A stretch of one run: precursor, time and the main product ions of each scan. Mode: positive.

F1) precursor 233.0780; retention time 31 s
# DOMINANT
233.0796
# MAJOR
132.1032
# MINOR
223.1014,218.0616,192.0398,191.0510,188.1001,187.0891,186.1479,185.1618,175.1161,175.0401,172.1496,129.1302,129.0915,105.0320,101.0267,86.0968

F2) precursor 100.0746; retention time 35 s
# DOMINANT
100.0737
# MINOR
99.0405,98.9829
# TRACE
99.9527

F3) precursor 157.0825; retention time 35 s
# DOMINANT
157.0829
# MAJOR
112.0732
# MINOR
145.0403,145.0073,140.0713,139.0728,136.9791,133.0498,130.0497,129.9878,126.0414,124.9996,117.0155,111.0418,106.9915,95.0501,93.0685,84.0432

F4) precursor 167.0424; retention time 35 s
# DOMINANT
167.0441,120.0785
# MINOR
149.0606,149.0412,140.0322,135.0355,122.0221,121.0825,120.0572,102.9692,84.9600
# TRACE
162.0046,133.8470,125.9863,108.0483,105.0350,103.0520,77.0371

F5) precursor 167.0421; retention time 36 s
# DOMINANT
167.0431,120.0781
# MAJOR
140.0357
# MINOR
163.0238,162.0123,151.0959,150.0056,149.0705,149.0100,145.0479,141.0358,131.0460,122.0144,121.0831,105.0309,94.0665,85.0245,84.9579

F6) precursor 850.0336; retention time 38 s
# DOMINANT
807.9956
# MAJOR
850.0450
# MINOR
810.0057,809.0002,675.9735,610.3959,555.6478,543.9521,515.6691,308.9559,175.9925,114.9135,111.1082
# TRACE
655.9916,510.8669,447.1046,446.9096,393.0811

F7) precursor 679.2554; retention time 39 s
# DOMINANT
365.1345,337.1010
# MINOR
367.1049,366.1406,338.1090
# TRACE
655.0051,574.9778,516.1786,420.3940,418.4514,411.1404,379.0472,376.1075,339.1044,337.0422,331.0059,260.0901,216.1148

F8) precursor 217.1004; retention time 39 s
# DOMINANT
215.0157,204.0529,197.0060,195.0442,183.0966,179.0039,171.0856,171.0220,164.0707,157.0793,152.0646,143.0619,133.0154,130.0523,127.9973,117.0738,111.1103,86.0827

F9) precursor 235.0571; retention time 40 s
# DOMINANT
235.0588
# MAJOR
233.0864,231.9340,226.1304,223.0629,218.0871,216.0612,215.0224,213.0798,211.9328,201.9836,192.0320,181.0491,180.0673,170.0777,162.0679,151.1268,147.0496

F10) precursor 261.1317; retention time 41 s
# DOMINANT
256.9868,243.0950,225.1513,224.0974,220.0598,219.9309,217.1552,214.1515,202.0323,197.1292,197.1037,179.0759,159.0683,140.0008,128.0695,113.0469,101.8811,76.9026

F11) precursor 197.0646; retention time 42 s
# DOMINANT
197.0679
# MAJOR
140.0455
# MINOR
190.9960,178.9984,172.9941,166.9880,153.1208,151.1530,146.0579,136.0840,133.0250,123.0482,118.9203,105.0329,97.0655,95.0600

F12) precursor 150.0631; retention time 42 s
# DOMINANT
150.0613,105.0311
# MAJOR
106.0350
# MINOR
135.0705,131.0857,126.0044,104.9730,94.0641,81.0308,77.0409

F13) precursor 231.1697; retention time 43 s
# DOMINANT
231.1673,86.0969
# MAJOR
221.0667,186.1371,184.1085,105.0308
# MINOR
216.0642,215.0210,214.0601,212.1188,204.0647,202.2223,186.1147,177.0905,169.0538,147.1101,138.0416,132.1028

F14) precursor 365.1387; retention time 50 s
# DOMINANT
365.1342
# TRACE
342.1815,322.1716,317.1786,317.1028,297.0725,276.9840,252.0601,233.0350,226.0115,224.0969,223.0736,205.1266,200.9929,147.0703,121.0609,102.0546,77.0424

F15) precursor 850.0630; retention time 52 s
# DOMINANT
808.0070
# MINOR
809.0001,807.9089,807.0102,675.9767,666.1204,640.8602,593.9240,572.4496,513.1862,494.5553,487.9412,321.0938,319.9439,317.9316,283.0300,248.9176,245.9243

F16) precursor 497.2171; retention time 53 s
# DOMINANT
337.1049
# MAJOR
338.1058
# MINOR
339.1073
# TRACE
495.1124,494.2306,492.8909,424.1709,395.9059,344.1526,342.9776,250.0859,238.0486,211.0328,197.0187,187.0684,163.0746,150.0617,105.0311

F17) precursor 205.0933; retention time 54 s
# DOMINANT
188.0688
# MAJOR
146.0588,105.0312
# MINOR
196.0054,187.0658,187.0256,181.9565,169.0900,169.0627,161.1110,160.0948,159.0925,147.0675,144.0679,141.0819,137.0104,132.0831,91.1086

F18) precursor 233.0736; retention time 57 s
# DOMINANT
233.0776
# MINOR
198.1391,105.0314
# TRACE
216.0335,215.0890,209.0681,205.0420,199.0463,199.0039,197.0121,187.0285,173.0796,168.0634,167.8307,127.0722,125.0949,113.9631,97.0633

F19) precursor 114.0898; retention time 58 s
# DOMINANT
114.0902
# MINOR
90.9457
# TRACE
108.9562,100.9425,98.0685,85.0558

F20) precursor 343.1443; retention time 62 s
# DOMINANT
183.0989,163.0751
# MINOR
184.0997,181.0832,164.0774,105.0319
# TRACE
341.1900,341.1337,326.1974,297.1792,258.0885,256.0763,243.0896,194.1192,183.0652,149.0591,139.0365

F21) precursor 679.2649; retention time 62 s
# DOMINANT
365.1346,337.1000
# MAJOR
366.1364,338.1091
# MINOR
493.4947,341.2764,339.1268,339.0965,332.9452,323.0759,312.0881,203.0863,143.0654
# TRACE
519.5266,440.1375,221.0756,173.0840,150.8783

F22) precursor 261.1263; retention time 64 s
# DOMINANT
188.0760,143.1077
# MAJOR
249.0320,243.1302,235.0536,221.0450,214.0587,214.0233,203.0389,190.1367,190.0286,189.0398,186.0198,142.0472,136.0712,132.0991,109.0274,97.0285

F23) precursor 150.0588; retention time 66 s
# DOMINANT
150.0620,105.0315
# MAJOR
106.0392
# MINOR
139.0246,131.9994,110.0151,109.0620,99.0009,97.9932,89.0586,77.0329
# TRACE
78.9797

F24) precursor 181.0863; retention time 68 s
# DOMINANT
181.0829
# MINOR
177.9788,176.9785,163.0761,160.2099,159.9689,157.9707,146.0404,139.9527,123.0457,113.9751,105.0290,96.9706,84.0395
# TRACE
165.0917,165.0529,141.9555,106.0359

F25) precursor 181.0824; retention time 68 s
# DOMINANT
181.0824
# MINOR
178.1112,177.9792,177.0444,173.9484,159.9647,157.0328,150.0938,141.9609,139.9638,125.0588,117.9468,110.9532,105.0304,85.0777,79.0496
# TRACE
153.1025,89.9369

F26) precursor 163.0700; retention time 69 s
# DOMINANT
105.0321
# MINOR
154.9528,140.0715,139.0531,133.0704

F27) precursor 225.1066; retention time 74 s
# DOMINANT
225.1096
# MINOR
219.0450,217.0771,208.1337,207.1171,201.9401,197.0141,178.0647,177.0573,161.1085,150.9841,117.9893,105.0374,84.0780
# TRACE
183.0313,137.0784,127.0018,126.0423

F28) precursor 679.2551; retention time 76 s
# DOMINANT
365.1355
# MAJOR
337.1016
# MINOR
366.1396,339.1039,338.1070,330.3443,221.1028
# TRACE
667.5809,585.5720,526.0785,396.9865,367.1316,365.2019,356.4410,342.1525,336.2345,266.2865,143.1053

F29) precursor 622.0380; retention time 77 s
# DOMINANT
622.0309
# MAJOR
337.1034
# MINOR
603.0916,602.0027,541.0051,540.0111,500.0869,477.9916,459.4961,365.1386,353.9614,331.9571,310.9494,278.8598,243.9300,231.0601,208.9678,123.0361

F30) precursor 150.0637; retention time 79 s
# DOMINANT
150.0621,105.0325
# MINOR
148.0516,131.9290,131.1396,131.0321,110.0086,107.0288,106.0175,96.0518,95.0455,77.0353

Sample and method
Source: Homo sapiens
Acquired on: maXis
Study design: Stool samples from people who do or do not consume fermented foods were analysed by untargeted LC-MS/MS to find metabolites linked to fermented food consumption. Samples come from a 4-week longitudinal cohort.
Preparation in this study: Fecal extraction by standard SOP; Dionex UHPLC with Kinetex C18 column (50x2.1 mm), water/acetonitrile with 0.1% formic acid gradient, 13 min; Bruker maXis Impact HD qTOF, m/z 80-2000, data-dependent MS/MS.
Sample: material: feces
Dataset: Danone fermentation study
Accession: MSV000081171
